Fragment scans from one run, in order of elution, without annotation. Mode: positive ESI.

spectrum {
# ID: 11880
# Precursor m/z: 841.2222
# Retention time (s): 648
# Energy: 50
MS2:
1966.5518 [6196]
2541.8801 [7222]
3283.7876 [6528]
4532.9878 [10000]
5315.2046 [7588]
}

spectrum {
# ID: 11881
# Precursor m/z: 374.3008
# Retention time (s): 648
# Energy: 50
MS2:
51.4147 [8125]
94.2820 [8677]
124.4914 [7666]
173.8965 [7437]
193.9298 [7437]
266.6129 [8022]
346.0422 [10000]
}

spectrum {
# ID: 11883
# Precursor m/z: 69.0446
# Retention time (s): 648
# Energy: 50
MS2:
47.7773 [1625]
66.8257 [1459]
69.0447 [10000]
}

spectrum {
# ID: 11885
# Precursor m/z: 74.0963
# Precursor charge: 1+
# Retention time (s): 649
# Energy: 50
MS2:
46.0650 [1028]
74.0964 [10000]
}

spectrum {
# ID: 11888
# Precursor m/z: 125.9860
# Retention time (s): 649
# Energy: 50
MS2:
49.0585 [2703]
82.9516 [2351]
108.0446 [10000]
}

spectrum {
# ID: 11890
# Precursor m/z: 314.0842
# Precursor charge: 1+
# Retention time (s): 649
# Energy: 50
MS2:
144.8783 [7729]
203.8363 [8398]
222.9068 [8491]
274.9144 [10000]
}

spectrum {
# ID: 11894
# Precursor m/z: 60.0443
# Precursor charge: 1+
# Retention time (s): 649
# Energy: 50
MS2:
42.0337 [152]
43.0178 [3362]
58.1879 [111]
60.0443 [10000]
}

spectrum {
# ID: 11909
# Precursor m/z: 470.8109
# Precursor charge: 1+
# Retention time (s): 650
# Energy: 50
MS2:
78.2043 [9126]
86.1728 [10000]
112.7939 [8901]
115.1035 [8867]
246.4059 [8462]
}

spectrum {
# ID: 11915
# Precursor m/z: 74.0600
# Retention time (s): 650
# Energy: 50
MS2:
46.0651 [10000]
74.0600 [472]
}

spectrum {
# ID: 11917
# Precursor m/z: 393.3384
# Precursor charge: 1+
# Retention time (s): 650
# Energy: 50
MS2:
65.0314 [9263]
118.9446 [9434]
158.0058 [10000]
203.0133 [9985]
}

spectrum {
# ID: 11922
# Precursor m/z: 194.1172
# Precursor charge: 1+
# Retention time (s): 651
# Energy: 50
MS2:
58.0651 [3875]
77.9130 [818]
107.0492 [2439]
135.0440 [10000]
194.1172 [6406]
}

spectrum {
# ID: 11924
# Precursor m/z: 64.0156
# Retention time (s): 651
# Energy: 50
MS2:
40.6469 [7144]
41.3094 [7070]
41.4098 [10000]
42.0903 [6812]
42.6385 [7979]
43.3038 [7275]
43.8002 [8086]
46.5094 [7134]
46.6451 [7720]
47.0714 [8223]
48.3058 [7954]
56.4942 [7485]
57.1061 [7808]
58.6720 [6987]
}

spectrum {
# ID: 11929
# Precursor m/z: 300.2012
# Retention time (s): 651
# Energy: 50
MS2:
51.2316 [6006]
89.0597 [10000]
156.8128 [5342]
}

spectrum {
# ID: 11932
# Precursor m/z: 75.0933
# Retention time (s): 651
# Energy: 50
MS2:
46.0650 [10000]
47.0684 [8943]
60.5171 [2971]
}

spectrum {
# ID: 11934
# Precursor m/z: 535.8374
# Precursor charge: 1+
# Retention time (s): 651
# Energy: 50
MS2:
61.8514 [8296]
72.8773 [8462]
74.9229 [8286]
78.6855 [8296]
116.7921 [7983]
175.7249 [10000]
}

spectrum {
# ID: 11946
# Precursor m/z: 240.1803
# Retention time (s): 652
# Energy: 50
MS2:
61.8152 [9204]
67.0312 [10000]
}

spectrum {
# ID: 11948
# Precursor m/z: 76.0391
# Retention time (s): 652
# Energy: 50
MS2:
41.8212 [7251]
43.3962 [5581]
50.2980 [5947]
66.4894 [6177]
76.0395 [10000]
}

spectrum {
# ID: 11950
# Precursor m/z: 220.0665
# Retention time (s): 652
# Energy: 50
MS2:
52.7326 [8188]
57.2099 [8452]
62.1790 [8398]
78.1754 [7173]
89.9645 [7295]
90.7283 [7915]
94.4276 [9648]
108.3706 [7866]
110.4400 [8467]
177.0620 [10000]
}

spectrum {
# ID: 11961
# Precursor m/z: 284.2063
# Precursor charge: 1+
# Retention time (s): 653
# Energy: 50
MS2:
50.5745 [8271]
83.5857 [10000]
128.3856 [8335]
129.5424 [7837]
131.8369 [8716]
}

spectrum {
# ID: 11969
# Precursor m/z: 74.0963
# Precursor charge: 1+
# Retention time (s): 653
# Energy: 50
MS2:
46.0651 [1071]
74.0964 [10000]
}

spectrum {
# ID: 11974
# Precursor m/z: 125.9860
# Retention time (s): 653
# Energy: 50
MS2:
63.9566 [3696]
84.9596 [4202]
108.0448 [10000]
}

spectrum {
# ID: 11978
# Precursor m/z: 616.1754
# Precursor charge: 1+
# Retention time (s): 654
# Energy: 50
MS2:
497.1419 [5874]
498.1485 [7114]
557.1666 [9585]
616.1755 [10000]
}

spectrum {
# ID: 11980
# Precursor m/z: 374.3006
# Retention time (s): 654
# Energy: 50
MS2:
65.9576 [8579]
69.4784 [9058]
88.1346 [10000]
90.8365 [9146]
224.1503 [9023]
228.4321 [8906]
}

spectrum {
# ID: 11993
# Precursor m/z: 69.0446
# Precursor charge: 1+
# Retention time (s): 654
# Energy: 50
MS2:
59.8291 [878]
69.0447 [10000]
}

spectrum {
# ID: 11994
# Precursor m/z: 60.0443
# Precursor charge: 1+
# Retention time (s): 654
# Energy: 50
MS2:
42.0338 [192]
43.0178 [3618]
55.4373 [104]
60.0443 [10000]
}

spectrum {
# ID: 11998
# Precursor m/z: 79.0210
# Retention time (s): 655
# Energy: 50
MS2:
63.9979 [2423]
79.0212 [10000]
}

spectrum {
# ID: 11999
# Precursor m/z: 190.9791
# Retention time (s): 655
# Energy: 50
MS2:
79.6213 [7979]
114.2653 [10000]
}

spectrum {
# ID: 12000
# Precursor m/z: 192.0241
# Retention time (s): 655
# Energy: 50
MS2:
45.8443 [8735]
62.9820 [10000]
65.3334 [7485]
134.2517 [8721]
172.2831 [8765]
189.2977 [7754]
}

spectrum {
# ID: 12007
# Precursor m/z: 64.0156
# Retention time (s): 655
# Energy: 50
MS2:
41.5643 [6372]
43.6550 [6313]
44.0186 [6821]
45.5251 [7549]
45.5357 [6685]
45.6053 [10000]
46.3765 [6978]
47.3854 [6621]
49.1135 [8340]
54.5539 [6812]
55.5250 [6929]
57.5475 [6328]
58.3657 [6548]
62.1790 [6660]
}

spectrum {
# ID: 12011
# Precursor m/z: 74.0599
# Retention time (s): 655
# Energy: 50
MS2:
46.0651 [10000]
}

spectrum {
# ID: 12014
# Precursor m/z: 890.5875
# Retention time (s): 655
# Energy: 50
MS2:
547.0097 [10000]
}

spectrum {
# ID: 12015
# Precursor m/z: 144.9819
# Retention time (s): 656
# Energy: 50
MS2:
58.0652 [7227]
100.1123 [10000]
121.9664 [4741]
}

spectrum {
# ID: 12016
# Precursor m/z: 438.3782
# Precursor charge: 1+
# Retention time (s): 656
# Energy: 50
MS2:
92.0272 [8794]
101.8534 [8804]
265.7401 [9487]
428.0688 [10000]
}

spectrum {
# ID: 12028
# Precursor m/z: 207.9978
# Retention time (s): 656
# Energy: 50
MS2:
51.5761 [9419]
51.7146 [9043]
54.0201 [9717]
66.7081 [10000]
76.8921 [8965]
153.6919 [9917]
}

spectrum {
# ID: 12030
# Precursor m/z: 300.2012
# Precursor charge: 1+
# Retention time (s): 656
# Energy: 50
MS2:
89.0599 [10000]
102.7015 [7056]
}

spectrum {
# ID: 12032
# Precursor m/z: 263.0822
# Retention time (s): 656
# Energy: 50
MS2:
135.9046 [6885]
160.9674 [10000]
227.1290 [7988]
263.0822 [8267]
}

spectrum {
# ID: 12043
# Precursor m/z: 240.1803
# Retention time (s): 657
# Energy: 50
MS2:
65.9274 [7496]
163.8730 [10000]
176.2199 [8443]
}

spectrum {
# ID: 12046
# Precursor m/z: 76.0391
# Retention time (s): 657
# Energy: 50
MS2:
46.7423 [9712]
47.6916 [10000]
64.3809 [7949]
68.1908 [8774]
}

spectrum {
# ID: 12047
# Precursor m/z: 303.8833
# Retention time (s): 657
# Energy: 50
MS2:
58.0650 [4182]
91.0541 [10000]
208.8832 [900]
212.2373 [2607]
}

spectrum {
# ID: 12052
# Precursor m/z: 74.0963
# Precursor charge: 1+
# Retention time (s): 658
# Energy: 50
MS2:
46.0650 [1050]
74.0964 [10000]
}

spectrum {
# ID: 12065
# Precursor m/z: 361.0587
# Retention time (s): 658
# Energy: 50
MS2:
53.1421 [1693]
66.6320 [1611]
69.2076 [1470]
134.2377 [1726]
205.6788 [1418]
214.0061 [10000]
228.4167 [1697]
328.7246 [1505]
346.0581 [1412]
}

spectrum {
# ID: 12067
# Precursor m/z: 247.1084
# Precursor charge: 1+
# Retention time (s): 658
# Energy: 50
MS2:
53.1358 [7349]
57.5758 [8521]
78.2233 [10000]
}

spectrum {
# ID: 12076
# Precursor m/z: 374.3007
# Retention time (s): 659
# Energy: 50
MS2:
54.4460 [8726]
58.1930 [9253]
59.7469 [10000]
104.5720 [8848]
128.8340 [9751]
150.6990 [8960]
209.3211 [8853]
}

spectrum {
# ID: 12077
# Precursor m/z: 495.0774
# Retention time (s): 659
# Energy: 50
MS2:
84.0445 [9482]
102.0556 [4216]
128.9871 [6680]
148.0605 [7041]
194.0142 [4868]
240.0191 [8242]
246.8080 [7227]
258.0305 [10000]
298.0039 [3523]
}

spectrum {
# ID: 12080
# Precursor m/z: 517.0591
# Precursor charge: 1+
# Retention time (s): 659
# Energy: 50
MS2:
68.7407 [9238]
87.7923 [8672]
107.6401 [9253]
107.8549 [9243]
263.2334 [9424]
280.0089 [10000]
}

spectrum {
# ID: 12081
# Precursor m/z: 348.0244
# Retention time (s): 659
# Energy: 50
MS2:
97.0286 [887]
112.0141 [261]
128.9373 [243]
136.0618 [10000]
}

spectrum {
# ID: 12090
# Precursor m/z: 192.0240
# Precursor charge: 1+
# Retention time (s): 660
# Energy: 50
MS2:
62.9817 [10000]
174.9980 [5273]
192.0255 [5542]
}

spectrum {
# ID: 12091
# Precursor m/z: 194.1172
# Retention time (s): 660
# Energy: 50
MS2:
58.0651 [3425]
107.0491 [1984]
135.0441 [10000]
194.1171 [6475]
}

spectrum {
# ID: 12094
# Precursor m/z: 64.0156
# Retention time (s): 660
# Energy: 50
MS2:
42.0797 [9536]
49.4315 [10000]
52.8747 [9487]
}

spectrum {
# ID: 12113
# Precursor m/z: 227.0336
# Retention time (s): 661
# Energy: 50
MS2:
86.3856 [9413]
152.4707 [10000]
170.9376 [9565]
}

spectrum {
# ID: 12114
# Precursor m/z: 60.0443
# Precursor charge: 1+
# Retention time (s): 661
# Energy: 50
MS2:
42.0337 [226]
43.0178 [3687]
60.0443 [10000]
}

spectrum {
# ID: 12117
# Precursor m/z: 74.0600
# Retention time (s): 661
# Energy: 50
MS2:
46.0651 [10000]
74.0599 [454]
}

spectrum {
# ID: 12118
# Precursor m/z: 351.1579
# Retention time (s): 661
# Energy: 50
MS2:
85.0284 [10000]
116.9847 [2900]
159.9905 [1827]
315.0114 [1746]
}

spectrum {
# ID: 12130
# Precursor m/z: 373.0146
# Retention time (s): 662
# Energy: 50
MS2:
118.7126 [8926]
181.9725 [10000]
347.9684 [9790]
357.7137 [9390]
}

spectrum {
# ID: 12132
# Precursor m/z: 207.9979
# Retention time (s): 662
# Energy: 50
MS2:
56.2912 [8589]
85.6066 [8735]
122.8509 [10000]
161.8323 [9229]
}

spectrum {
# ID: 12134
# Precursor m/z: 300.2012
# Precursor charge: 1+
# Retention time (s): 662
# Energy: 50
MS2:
57.4208 [6895]
59.1872 [7144]
75.9555 [6650]
79.3170 [6211]
89.0599 [10000]
}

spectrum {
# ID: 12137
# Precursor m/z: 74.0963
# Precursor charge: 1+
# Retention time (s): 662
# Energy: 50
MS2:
46.0650 [1067]
74.0963 [10000]
}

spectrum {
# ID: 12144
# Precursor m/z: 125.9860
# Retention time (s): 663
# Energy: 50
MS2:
40.4016 [2920]
43.4288 [2493]
54.0408 [3147]
58.6327 [2732]
74.5569 [2396]
108.0444 [10000]
118.6983 [2686]
}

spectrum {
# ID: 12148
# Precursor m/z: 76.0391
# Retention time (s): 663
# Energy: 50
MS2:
40.3728 [5039]
56.8234 [5815]
72.2659 [5142]
76.0393 [10000]
}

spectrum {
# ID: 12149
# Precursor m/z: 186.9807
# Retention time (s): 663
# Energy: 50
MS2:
81.8173 [5308]
84.3355 [5918]
87.3134 [5215]
119.9753 [10000]
120.0194 [5645]
121.7301 [6064]
129.3464 [5376]
133.2603 [6123]
182.4810 [5635]
}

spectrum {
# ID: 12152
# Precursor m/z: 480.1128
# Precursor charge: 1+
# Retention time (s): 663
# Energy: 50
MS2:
75.9921 [9263]
149.9499 [9741]
343.9491 [9131]
352.9336 [10000]
}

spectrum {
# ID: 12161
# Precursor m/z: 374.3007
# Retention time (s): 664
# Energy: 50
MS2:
84.0814 [7788]
102.9267 [7715]
131.9026 [10000]
364.2141 [7524]
}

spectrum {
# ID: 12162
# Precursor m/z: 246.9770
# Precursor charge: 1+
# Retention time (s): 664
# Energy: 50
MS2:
62.8345 [8584]
84.4065 [9473]
119.8777 [9941]
136.1297 [7998]
141.3755 [10000]
168.2206 [9370]
198.4009 [8701]
198.5424 [9019]
}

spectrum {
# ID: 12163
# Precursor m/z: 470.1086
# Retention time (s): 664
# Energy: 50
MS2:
54.5411 [9277]
60.0334 [8643]
73.4904 [8667]
101.5124 [9185]
173.3387 [9297]
192.9124 [9419]
200.6772 [9268]
275.7693 [10000]
395.5023 [9980]
}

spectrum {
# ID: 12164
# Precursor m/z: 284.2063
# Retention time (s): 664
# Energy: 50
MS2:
84.8643 [10000]
99.1199 [8672]
124.3572 [8589]
}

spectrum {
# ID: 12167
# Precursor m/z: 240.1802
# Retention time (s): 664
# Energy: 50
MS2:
58.2608 [8555]
62.0494 [8140]
69.8505 [8267]
127.2225 [10000]
234.1889 [8853]
}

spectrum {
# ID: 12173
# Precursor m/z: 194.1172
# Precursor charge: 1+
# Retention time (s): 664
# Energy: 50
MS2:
58.0650 [3218]
103.1376 [599]
107.0494 [2194]
135.0440 [10000]
194.1178 [6777]
}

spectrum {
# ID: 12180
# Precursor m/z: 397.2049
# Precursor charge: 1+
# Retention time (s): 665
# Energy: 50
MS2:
149.9740 [7520]
238.7803 [7334]
269.1097 [8184]
282.1802 [9448]
397.2024 [10000]
}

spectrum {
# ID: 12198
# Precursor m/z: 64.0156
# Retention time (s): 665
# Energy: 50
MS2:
61.4506 [10000]
}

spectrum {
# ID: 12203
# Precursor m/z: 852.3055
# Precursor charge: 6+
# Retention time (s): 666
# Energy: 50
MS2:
464.5133 [9604]
639.4543 [10000]
815.7551 [9316]
}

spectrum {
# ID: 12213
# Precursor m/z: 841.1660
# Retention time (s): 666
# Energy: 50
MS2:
557.5634 [10000]
}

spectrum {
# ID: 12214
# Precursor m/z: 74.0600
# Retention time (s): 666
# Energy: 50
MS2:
46.0650 [10000]
74.0600 [477]
}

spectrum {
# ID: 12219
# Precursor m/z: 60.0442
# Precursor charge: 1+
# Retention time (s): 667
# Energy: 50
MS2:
42.0338 [212]
43.0178 [3662]
60.0443 [10000]
}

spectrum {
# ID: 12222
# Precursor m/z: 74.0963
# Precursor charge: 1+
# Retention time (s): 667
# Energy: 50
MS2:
46.0651 [1090]
74.0964 [10000]
}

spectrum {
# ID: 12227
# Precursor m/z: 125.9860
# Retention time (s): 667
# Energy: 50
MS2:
84.9598 [3254]
98.8698 [2229]
108.0445 [10000]
}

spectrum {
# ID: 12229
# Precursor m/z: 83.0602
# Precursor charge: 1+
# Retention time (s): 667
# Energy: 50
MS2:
42.0338 [10000]
83.0603 [3047]
}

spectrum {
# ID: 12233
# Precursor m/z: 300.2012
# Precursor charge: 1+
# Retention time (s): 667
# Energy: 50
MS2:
88.8399 [9624]
93.7090 [9624]
132.7102 [9463]
164.8360 [10000]
}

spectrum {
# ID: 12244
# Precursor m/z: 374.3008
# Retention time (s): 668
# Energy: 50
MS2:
97.1350 [10000]
191.0821 [9150]
304.8245 [9155]
349.1165 [8433]
}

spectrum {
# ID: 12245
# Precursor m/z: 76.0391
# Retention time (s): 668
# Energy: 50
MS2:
40.3279 [8667]
41.2266 [8838]
42.5262 [8848]
47.0378 [8721]
47.3378 [8662]
48.2704 [9058]
48.6374 [9092]
50.0658 [9448]
50.2071 [8765]
54.7363 [9634]
64.4514 [9741]
69.1073 [8784]
70.5604 [9624]
76.0395 [10000]
}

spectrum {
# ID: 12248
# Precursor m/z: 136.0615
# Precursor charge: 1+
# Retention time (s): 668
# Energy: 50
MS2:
119.0360 [759]
136.0616 [10000]
}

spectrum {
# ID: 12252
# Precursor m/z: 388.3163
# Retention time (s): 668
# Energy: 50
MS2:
66.6683 [10000]
126.6539 [8843]
}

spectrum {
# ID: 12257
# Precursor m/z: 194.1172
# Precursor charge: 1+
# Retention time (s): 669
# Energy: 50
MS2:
58.0650 [2900]
77.0057 [620]
107.0495 [2197]
135.0440 [10000]
194.1173 [6753]
}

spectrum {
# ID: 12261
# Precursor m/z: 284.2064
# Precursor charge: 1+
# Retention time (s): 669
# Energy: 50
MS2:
69.0464 [10000]
87.7509 [7671]
138.9393 [8779]
192.8886 [9082]
}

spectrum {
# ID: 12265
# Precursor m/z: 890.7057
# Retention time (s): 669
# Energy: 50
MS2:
757.0278 [10000]
}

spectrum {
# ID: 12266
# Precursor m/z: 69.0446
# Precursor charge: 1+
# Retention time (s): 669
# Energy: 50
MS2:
54.4534 [1003]
57.7181 [1030]
62.8592 [1100]
69.0446 [10000]
}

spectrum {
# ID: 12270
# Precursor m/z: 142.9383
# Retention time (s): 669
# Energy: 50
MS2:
44.9291 [1318]
72.0808 [5112]
95.0567 [1409]
100.1118 [10000]
}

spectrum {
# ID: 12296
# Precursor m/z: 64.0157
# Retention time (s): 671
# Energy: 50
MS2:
55.4710 [9233]
61.4899 [10000]
}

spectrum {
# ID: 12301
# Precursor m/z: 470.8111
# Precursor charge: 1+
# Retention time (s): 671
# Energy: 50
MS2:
64.5923 [10000]
72.4679 [9854]
88.4384 [9897]
177.2633 [9092]
180.5729 [8481]
210.0340 [9326]
239.6451 [8242]
}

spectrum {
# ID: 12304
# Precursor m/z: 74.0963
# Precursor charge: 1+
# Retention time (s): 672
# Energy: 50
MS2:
46.0651 [1089]
74.0964 [10000]
}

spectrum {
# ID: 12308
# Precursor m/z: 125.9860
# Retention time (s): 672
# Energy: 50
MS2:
44.5955 [3174]
56.2665 [3054]
84.9597 [4648]
108.0448 [10000]
115.7184 [3091]
}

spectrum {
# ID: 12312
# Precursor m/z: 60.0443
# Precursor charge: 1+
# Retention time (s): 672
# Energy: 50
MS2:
42.0337 [233]
42.9144 [87]
43.0178 [4031]
60.0443 [10000]
}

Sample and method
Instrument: Thermo Orbitrap Exploris 240
Run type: pooled QC
Sample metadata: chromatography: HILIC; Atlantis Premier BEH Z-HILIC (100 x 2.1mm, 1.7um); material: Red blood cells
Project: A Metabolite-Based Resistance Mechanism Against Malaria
